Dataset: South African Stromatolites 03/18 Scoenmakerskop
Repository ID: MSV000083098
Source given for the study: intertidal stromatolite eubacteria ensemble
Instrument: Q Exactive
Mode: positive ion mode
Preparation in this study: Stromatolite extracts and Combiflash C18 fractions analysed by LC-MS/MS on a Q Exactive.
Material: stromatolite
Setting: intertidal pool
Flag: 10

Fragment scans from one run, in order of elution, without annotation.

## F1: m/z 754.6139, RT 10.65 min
- 81.0699 ... 12
- 95.0858 ... 16
- 100.0759 ... 20
- 104.1069 ... 16
- 118.0863 ... 131
- 160.0969 ... 16
- 184.0737 ... 19
- 216.1232 ... 23
- 236.1491 ... 29
- 252.1444 ... 440
- 428.3740 ... 17
- 436.3808 ... 15
- 454.3871 ... 22
- 472.3633 ... 89
- 490.3737 ... 129
- 498.3789 ... 95
- 516.3899 ... 190
- 754.6093 ... 999

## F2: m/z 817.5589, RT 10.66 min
- 76.9877 ... 9
- 213.0676 ... 14
- 228.1662 ... 13
- 388.0302 ... 11
- 435.2199 ... 22
- 436.7251 ... 11
- 449.2344 ... 32
- 461.2363 ... 23
- 475.2546 ... 19
- 521.2933 ... 18
- 523.2736 ... 26
- 549.2863 ... 42
- 567.2949 ... 15
- 771.5546 ... 40
- 773.5360 ... 123
- 799.5530 ... 170
- 817.5620 ... 999

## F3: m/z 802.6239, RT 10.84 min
- 91.9034 ... 78
- 140.0682 ... 724
- 186.2234 ... 32
- 321.1688 ... 64
- 377.3023 ... 82
- 383.3182 ... 36
- 417.2981 ... 268
- 619.9052 ... 42
- 681.5438 ... 999
- 681.6592 ... 79
- 685.5390 ... 100
- 715.4702 ... 146
- 715.5579 ... 155
- 740.6171 ... 121
- 802.6236 ... 709

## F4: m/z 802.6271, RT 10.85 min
- 91.9056 ... 58
- 95.0863 ... 42
- 103.0760 ... 38
- 121.1011 ... 40
- 140.0682 ... 697
- 321.1681 ... 83
- 377.3053 ... 81
- 417.2976 ... 244
- 493.6899 ... 41
- 582.3173 ... 45
- 663.5927 ... 49
- 681.5428 ... 999
- 685.5395 ... 59
- 715.4740 ... 232
- 715.5648 ... 137
- 740.6182 ... 141
- 784.4873 ... 52
- 802.6223 ... 824

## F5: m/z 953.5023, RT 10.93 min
- 124.9582 ... 45
- 197.7967 ... 49
- 467.9470 ... 63
- 523.2318 ... 61
- 528.1985 ... 52
- 545.2156 ... 488
- 563.2293 ... 71
- 599.2469 ... 100
- 616.2418 ... 160
- 617.2489 ... 173
- 649.2275 ... 85
- 681.2505 ... 371
- 893.5330 ... 71
- 953.4984 ... 999

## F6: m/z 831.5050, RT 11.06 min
- 81.0701 ... 101
- 160.0757 ... 32
- 255.1499 ... 61
- 256.1573 ... 39
- 267.1502 ... 59
- 285.1604 ... 68
- 311.1396 ... 76
- 353.1494 ... 46
- 414.2176 ... 137
- 432.2285 ... 853
- 507.2756 ... 32
- 511.2736 ... 45
- 525.2838 ... 30
- 566.2933 ... 34
- 567.2963 ... 51
- 584.3025 ... 32
- 609.3079 ... 320
- 627.3182 ... 999

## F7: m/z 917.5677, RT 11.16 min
- 129.9440 ... 59
- 465.2291 ... 122
- 479.2441 ... 150
- 493.2622 ... 77
- 503.2449 ... 186
- 547.2374 ... 115
- 551.2641 ... 999
- 552.2743 ... 351
- 565.2471 ... 241
- 579.2578 ... 252
- 607.2554 ... 208
- 639.2793 ... 406
- 885.5558 ... 166
- 917.5711 ... 383

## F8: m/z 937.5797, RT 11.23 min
- 97.0286 ... 74
- 313.1064 ... 48
- 405.1330 ... 72
- 420.2314 ... 53
- 497.3112 ... 70
- 529.2430 ... 83
- 558.2406 ... 80
- 559.2513 ... 62
- 580.3114 ... 58
- 617.2584 ... 208
- 618.2642 ... 376
- 619.2692 ... 271
- 627.2640 ... 51
- 659.3671 ... 110
- 764.6858 ... 54
- 895.5450 ... 110
- 937.5851 ... 999

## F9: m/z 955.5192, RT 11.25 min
- 299.1143 ... 29
- 381.0701 ... 36
- 500.1852 ... 60
- 501.1898 ... 28
- 521.2189 ... 44
- 525.1928 ... 54
- 528.1772 ... 54
- 543.2005 ... 679
- 561.2124 ... 89
- 575.2287 ... 86
- 585.2161 ... 49
- 587.1923 ... 48
- 597.2352 ... 176
- 603.2245 ... 102
- 617.2592 ... 69
- 647.2128 ... 172
- 679.2386 ... 491
- 955.5195 ... 999

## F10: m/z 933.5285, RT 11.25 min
- 81.0702 ... 46
- 91.9030 ... 35
- 295.1433 ... 44
- 296.1505 ... 45
- 313.2746 ... 75
- 527.2279 ... 105
- 542.2134 ... 78
- 555.2214 ... 105
- 583.2163 ... 106
- 587.2510 ... 54
- 599.2112 ... 65
- 600.2228 ... 55
- 615.2448 ... 999
- 621.2322 ... 40
- 639.2460 ... 117
- 657.2543 ... 126
- 891.5248 ... 211
- 933.5362 ... 52

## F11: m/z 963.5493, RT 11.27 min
- 91.9043 ... 143
- 470.9352 ... 73
- 525.2162 ... 124
- 553.2057 ... 99
- 567.2235 ... 85
- 581.2118 ... 107
- 585.2397 ... 149
- 595.2191 ... 134
- 612.2164 ... 123
- 613.2297 ... 655
- 627.2454 ... 999
- 687.2592 ... 84
- 889.5150 ... 511
- 903.5253 ... 534
- 912.9227 ... 81
- 931.5147 ... 96
- 954.1935 ... 77
- 957.2865 ... 80

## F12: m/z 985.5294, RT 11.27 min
- 91.9029 ... 28
- 208.0264 ... 30
- 505.2244 ... 43
- 530.1915 ... 74
- 541.1848 ... 48
- 573.2116 ... 999
- 573.3015 ... 51
- 576.1969 ... 73
- 597.2099 ... 33
- 605.2377 ... 401
- 617.1933 ... 29
- 627.2462 ... 375
- 649.2228 ... 46
- 677.2124 ... 29
- 709.2465 ... 118
- 903.5263 ... 76
- 925.5069 ... 231
- 985.5271 ... 510
